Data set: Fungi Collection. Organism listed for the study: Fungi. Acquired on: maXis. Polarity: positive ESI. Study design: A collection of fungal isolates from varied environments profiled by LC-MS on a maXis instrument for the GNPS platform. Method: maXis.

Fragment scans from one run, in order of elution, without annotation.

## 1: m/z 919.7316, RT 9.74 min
m/e	INTENSITY
317.1915	31.5
319.2241	78.7
601.5195	31.9
638.4755	36.1
677.9487	36.1
789.9783	46.8
917.7134	100.0
919.7304	90.3

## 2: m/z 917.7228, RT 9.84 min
m/e	INTENSITY
263.2482	81.7
317.1999	60.3
637.4733	90.1
637.5116	53.4
639.4443	71.0
677.9499	100.0
915.6623	63.4

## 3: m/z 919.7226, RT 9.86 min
m/e	INTENSITY
319.2096	52.9
623.4528	36.0
637.4407	29.5
637.4929	35.6
638.5001	34.9
789.9920	45.3
915.6824	24.5
916.6924	35.6
917.6651	73.4
917.7228	100.0
919.7099	82.4

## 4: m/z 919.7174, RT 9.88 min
m/e	INTENSITY
625.5447	17.2
639.4593	30.3
677.9373	22.3
789.8945	18.0
789.9968	41.3
915.6918	32.2
916.6902	16.9
917.6608	43.2
917.7314	100.0

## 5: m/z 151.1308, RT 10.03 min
m/e	INTENSITY
110.0083	20.3
120.0856	9.0
121.0907	5.5
128.0176	7.2
134.0965	28.3
135.1025	100.0
136.1086	18.6
137.1103	4.4
151.1318	39.7

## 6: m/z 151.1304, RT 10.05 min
m/e	INTENSITY
110.0081	12.6
120.0799	9.5
134.0949	24.4
135.1042	100.0
136.1051	9.6
148.1081	6.5
151.1289	25.8

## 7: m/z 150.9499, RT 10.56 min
m/e	INTENSITY
108.0216	9.0
119.9676	12.5
120.0866	9.1
129.0161	8.2
132.0043	15.6
134.0945	32.3
135.1042	100.0
136.1043	17.1
138.0155	13.6

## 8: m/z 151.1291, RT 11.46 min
m/e	INTENSITY
106.0576	4.6
120.0720	8.5
121.0788	7.1
122.0910	4.1
134.0948	34.1
135.1029	100.0
136.1035	20.3
137.1006	4.6
148.1139	4.9
151.1324	35.5

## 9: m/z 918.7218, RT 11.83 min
m/e	INTENSITY
317.2151	42.6
677.9214	46.8
789.9472	45.6
789.9905	100.0
915.7722	41.4
918.7260	60.4

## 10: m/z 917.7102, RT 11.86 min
m/e	INTENSITY
565.9160	54.2
619.5504	61.7
637.4379	90.9
639.4970	75.0
789.9991	60.8
915.7195	100.0

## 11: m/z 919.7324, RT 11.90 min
m/e	INTENSITY
317.1913	47.7
319.2118	37.3
339.2517	24.6
565.9341	26.5
601.4905	44.2
639.4817	27.3
677.9319	67.7
677.9817	35.8
678.9998	26.2
789.9171	33.4
789.9648	46.6
790.9750	35.4
916.6746	28.8
917.6965	100.0
919.7289	46.9

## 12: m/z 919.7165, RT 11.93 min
m/e	INTENSITY
135.1113	32.2
317.2068	32.2
601.5149	24.7
603.5092	24.7
619.5404	25.9
635.4012	24.7
637.4145	29.0
677.9894	37.6
789.9478	45.1
789.9951	65.9
917.6869	100.0

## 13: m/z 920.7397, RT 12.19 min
m/e	INTENSITY
317.1888	57.2
433.9035	34.0
678.9778	55.7
789.9355	76.8
789.9749	91.7
916.6986	41.2
917.6495	53.1
917.7231	32.5
918.7144	100.0

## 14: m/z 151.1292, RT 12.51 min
m/e	INTENSITY
91.0586	5.2
134.0916	20.9
135.1054	100.0
136.1060	9.9
148.1011	6.3
149.1175	8.2
151.1312	12.4
